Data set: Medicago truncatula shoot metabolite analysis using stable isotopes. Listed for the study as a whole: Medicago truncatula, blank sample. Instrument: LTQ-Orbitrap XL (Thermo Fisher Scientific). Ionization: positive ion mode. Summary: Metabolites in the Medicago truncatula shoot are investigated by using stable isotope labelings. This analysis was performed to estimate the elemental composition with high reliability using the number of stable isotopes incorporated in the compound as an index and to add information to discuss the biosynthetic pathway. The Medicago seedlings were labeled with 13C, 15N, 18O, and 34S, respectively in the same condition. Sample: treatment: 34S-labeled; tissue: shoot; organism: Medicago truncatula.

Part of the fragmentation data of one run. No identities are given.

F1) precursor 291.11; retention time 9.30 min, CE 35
128.97 (rel. int. 100)
273.24 (rel. int. 53)
245.01 (rel. int. 47)
274.23 (rel. int. 40)
261.07 (rel. int. 33)
263.26 (rel. int. 32)
185.18 (rel. int. 29)
272.56 (rel. int. 27)
290.86 (rel. int. 24)
275.46 (rel. int. 24)

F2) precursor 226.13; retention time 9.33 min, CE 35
208.85 (rel. int. 100)
162.98 (rel. int. 10)

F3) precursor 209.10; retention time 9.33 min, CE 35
162.97 (rel. int. 100)
191.06 (rel. int. 48)
193.03 (rel. int. 30)
145.06 (rel. int. 11)
167.21 (rel. int. 9)
181.10 (rel. int. 9)
197.00 (rel. int. 8)
192.12 (rel. int. 7)
168.07 (rel. int. 7)
151.25 (rel. int. 7)

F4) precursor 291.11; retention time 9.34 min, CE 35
273.18 (rel. int. 100)
129.08 (rel. int. 96)
244.98 (rel. int. 51)
274.24 (rel. int. 44)
185.09 (rel. int. 41)
275.23 (rel. int. 27)
249.31 (rel. int. 27)
261.18 (rel. int. 25)
272.49 (rel. int. 25)
231.03 (rel. int. 23)

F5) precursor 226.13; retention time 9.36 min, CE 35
209.10 (rel. int. 100)
208.43 (rel. int. 30)
163.00 (rel. int. 15)

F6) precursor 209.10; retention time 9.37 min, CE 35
163.00 (rel. int. 100)
191.08 (rel. int. 36)
193.07 (rel. int. 24)
144.96 (rel. int. 11)
181.22 (rel. int. 6)
188.27 (rel. int. 6)
192.10 (rel. int. 6)
167.96 (rel. int. 5)
151.15 (rel. int. 5)
166.99 (rel. int. 4)

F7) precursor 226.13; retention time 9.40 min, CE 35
208.90 (rel. int. 100)
162.93 (rel. int. 15)
208.27 (rel. int. 11)

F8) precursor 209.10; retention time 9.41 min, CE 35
162.99 (rel. int. 100)
191.07 (rel. int. 31)
193.10 (rel. int. 22)
145.05 (rel. int. 10)
181.03 (rel. int. 6)
192.12 (rel. int. 5)
188.24 (rel. int. 5)
151.19 (rel. int. 5)
167.20 (rel. int. 4)

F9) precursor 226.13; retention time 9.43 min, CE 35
208.94 (rel. int. 100)
208.25 (rel. int. 13)
163.02 (rel. int. 13)

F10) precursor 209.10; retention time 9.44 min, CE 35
162.96 (rel. int. 100)
191.11 (rel. int. 27)
193.12 (rel. int. 17)
145.16 (rel. int. 9)
181.19 (rel. int. 7)
167.07 (rel. int. 6)
151.14 (rel. int. 5)
185.99 (rel. int. 5)
165.09 (rel. int. 5)
168.14 (rel. int. 5)

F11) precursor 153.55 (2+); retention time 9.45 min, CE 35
135.06 (rel. int. 100)
109.06 (rel. int. 47)
95.06 (rel. int. 31)
136.03 (rel. int. 15)
124.98 (rel. int. 13)
106.98 (rel. int. 11)
93.09 (rel. int. 10)
111.07 (rel. int. 9)
111.99 (rel. int. 6)
97.04 (rel. int. 6)

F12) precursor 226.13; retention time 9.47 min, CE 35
208.92 (rel. int. 100)
162.94 (rel. int. 14)
208.30 (rel. int. 13)

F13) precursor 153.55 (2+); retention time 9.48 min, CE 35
135.09 (rel. int. 100)
109.07 (rel. int. 50)
95.03 (rel. int. 31)
125.01 (rel. int. 14)
136.04 (rel. int. 13)
107.11 (rel. int. 11)
111.05 (rel. int. 10)
93.10 (rel. int. 9)
112.04 (rel. int. 7)
97.10 (rel. int. 5)

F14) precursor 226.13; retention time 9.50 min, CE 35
208.95 (rel. int. 100)
163.01 (rel. int. 14)
208.29 (rel. int. 13)

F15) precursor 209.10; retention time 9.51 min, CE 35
162.89 (rel. int. 100)
191.10 (rel. int. 22)
193.08 (rel. int. 16)
145.00 (rel. int. 10)
192.16 (rel. int. 5)
181.16 (rel. int. 5)

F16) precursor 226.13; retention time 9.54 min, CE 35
208.85 (rel. int. 100)
162.97 (rel. int. 12)

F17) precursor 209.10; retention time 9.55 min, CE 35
162.91 (rel. int. 100)
191.07 (rel. int. 19)
193.08 (rel. int. 13)
145.06 (rel. int. 12)
192.13 (rel. int. 5)

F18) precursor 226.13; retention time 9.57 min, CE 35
208.98 (rel. int. 100)
208.37 (rel. int. 16)
162.99 (rel. int. 15)

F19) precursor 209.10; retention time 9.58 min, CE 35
162.99 (rel. int. 100)
191.06 (rel. int. 22)
193.14 (rel. int. 12)
145.03 (rel. int. 11)
167.14 (rel. int. 5)
192.09 (rel. int. 4)

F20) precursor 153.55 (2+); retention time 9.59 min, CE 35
135.04 (rel. int. 100)
109.07 (rel. int. 50)
95.02 (rel. int. 33)
125.02 (rel. int. 14)
136.04 (rel. int. 12)
93.10 (rel. int. 10)
107.00 (rel. int. 10)
111.02 (rel. int. 9)
130.32 (rel. int. 6)
97.12 (rel. int. 6)

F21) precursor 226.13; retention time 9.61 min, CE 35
208.85 (rel. int. 100)
162.96 (rel. int. 11)

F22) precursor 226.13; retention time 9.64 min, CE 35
208.94 (rel. int. 100)
163.00 (rel. int. 13)
208.31 (rel. int. 12)

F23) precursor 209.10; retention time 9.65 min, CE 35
162.89 (rel. int. 100)
191.03 (rel. int. 18)
144.92 (rel. int. 10)
193.07 (rel. int. 9)

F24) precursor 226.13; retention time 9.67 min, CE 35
208.99 (rel. int. 100)
208.35 (rel. int. 18)
162.96 (rel. int. 13)

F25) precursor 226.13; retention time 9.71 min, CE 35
208.89 (rel. int. 100)
162.94 (rel. int. 12)

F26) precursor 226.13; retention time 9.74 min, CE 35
208.88 (rel. int. 100)
163.04 (rel. int. 13)

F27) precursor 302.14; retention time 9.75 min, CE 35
140.04 (rel. int. 100)
122.02 (rel. int. 35)
284.22 (rel. int. 7)

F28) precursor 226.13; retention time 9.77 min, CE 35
208.84 (rel. int. 100)
162.99 (rel. int. 12)

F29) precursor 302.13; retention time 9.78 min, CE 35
140.05 (rel. int. 100)
122.07 (rel. int. 34)
284.28 (rel. int. 7)

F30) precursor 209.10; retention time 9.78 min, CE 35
162.94 (rel. int. 100)
191.14 (rel. int. 20)
193.00 (rel. int. 10)
145.07 (rel. int. 9)
200.12 (rel. int. 4)
167.11 (rel. int. 4)

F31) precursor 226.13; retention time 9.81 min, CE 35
208.97 (rel. int. 100)
208.35 (rel. int. 14)
162.98 (rel. int. 14)

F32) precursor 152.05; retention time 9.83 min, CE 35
134.95 (rel. int. 100)
105.99 (rel. int. 33)
136.04 (rel. int. 5)

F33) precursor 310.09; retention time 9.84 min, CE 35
181.07 (rel. int. 100)
164.08 (rel. int. 24)
235.05 (rel. int. 18)
292.14 (rel. int. 6)

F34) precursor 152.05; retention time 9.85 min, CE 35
135.03 (rel. int. 100)
106.01 (rel. int. 36)
134.07 (rel. int. 5)
136.10 (rel. int. 4)

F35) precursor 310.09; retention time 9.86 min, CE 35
181.04 (rel. int. 100)
164.01 (rel. int. 28)
235.15 (rel. int. 17)
292.15 (rel. int. 6)

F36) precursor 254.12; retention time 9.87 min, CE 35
237.10 (rel. int. 100)
236.28 (rel. int. 54)
219.09 (rel. int. 12)
162.96 (rel. int. 8)
188.15 (rel. int. 8)
206.10 (rel. int. 5)
218.34 (rel. int. 5)

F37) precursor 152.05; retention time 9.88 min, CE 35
134.98 (rel. int. 100)
105.97 (rel. int. 33)
134.11 (rel. int. 6)
136.02 (rel. int. 5)

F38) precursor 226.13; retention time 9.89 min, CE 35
208.87 (rel. int. 100)
163.01 (rel. int. 12)

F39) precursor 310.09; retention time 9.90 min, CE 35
181.04 (rel. int. 100)
164.00 (rel. int. 26)
247.04 (rel. int. 18)
235.09 (rel. int. 16)
292.20 (rel. int. 6)

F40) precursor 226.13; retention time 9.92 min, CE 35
208.99 (rel. int. 100)
208.36 (rel. int. 16)
163.00 (rel. int. 14)

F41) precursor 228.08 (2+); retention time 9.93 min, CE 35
205.11 (rel. int. 100)
184.12 (rel. int. 20)
196.05 (rel. int. 6)
169.08 (rel. int. 5)

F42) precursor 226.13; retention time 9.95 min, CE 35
208.88 (rel. int. 100)
162.97 (rel. int. 12)

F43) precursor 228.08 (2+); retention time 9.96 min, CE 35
205.16 (rel. int. 100)
184.09 (rel. int. 19)
196.11 (rel. int. 6)
182.19 (rel. int. 4)
166.10 (rel. int. 4)
169.08 (rel. int. 4)

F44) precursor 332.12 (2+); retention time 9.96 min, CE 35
228.28 (rel. int. 100)

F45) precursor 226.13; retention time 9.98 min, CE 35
208.91 (rel. int. 100)
162.99 (rel. int. 13)

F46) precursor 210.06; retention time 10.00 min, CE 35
192.92 (rel. int. 100)
175.09 (rel. int. 8)

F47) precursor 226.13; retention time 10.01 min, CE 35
208.87 (rel. int. 100)
163.06 (rel. int. 12)

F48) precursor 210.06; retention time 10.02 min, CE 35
192.92 (rel. int. 100)
175.02 (rel. int. 8)

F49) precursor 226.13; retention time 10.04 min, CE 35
208.99 (rel. int. 100)
162.97 (rel. int. 15)
208.38 (rel. int. 15)

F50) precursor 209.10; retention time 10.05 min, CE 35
162.95 (rel. int. 100)
191.08 (rel. int. 22)
144.96 (rel. int. 10)
165.12 (rel. int. 5)
193.14 (rel. int. 5)

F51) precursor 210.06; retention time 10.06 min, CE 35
192.95 (rel. int. 100)
175.04 (rel. int. 8)

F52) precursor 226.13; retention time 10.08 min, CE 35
208.89 (rel. int. 100)
163.06 (rel. int. 13)

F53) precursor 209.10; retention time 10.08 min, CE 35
162.90 (rel. int. 100)
191.09 (rel. int. 15)
145.05 (rel. int. 10)
193.03 (rel. int. 5)

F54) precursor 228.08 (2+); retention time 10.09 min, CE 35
205.19 (rel. int. 100)
184.08 (rel. int. 13)
196.08 (rel. int. 4)

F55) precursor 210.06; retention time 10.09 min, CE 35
192.93 (rel. int. 100)
175.04 (rel. int. 8)

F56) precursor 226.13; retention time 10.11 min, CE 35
208.92 (rel. int. 100)
208.31 (rel. int. 14)
162.98 (rel. int. 14)

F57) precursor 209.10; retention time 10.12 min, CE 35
162.97 (rel. int. 100)
144.97 (rel. int. 10)
191.10 (rel. int. 10)
193.09 (rel. int. 5)

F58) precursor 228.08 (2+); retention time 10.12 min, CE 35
205.18 (rel. int. 100)
184.13 (rel. int. 12)
196.17 (rel. int. 4)

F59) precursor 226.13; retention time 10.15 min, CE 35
208.92 (rel. int. 100)
162.99 (rel. int. 12)

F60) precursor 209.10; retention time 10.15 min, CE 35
162.95 (rel. int. 100)
191.07 (rel. int. 11)
145.06 (rel. int. 9)
188.58 (rel. int. 7)
193.03 (rel. int. 6)
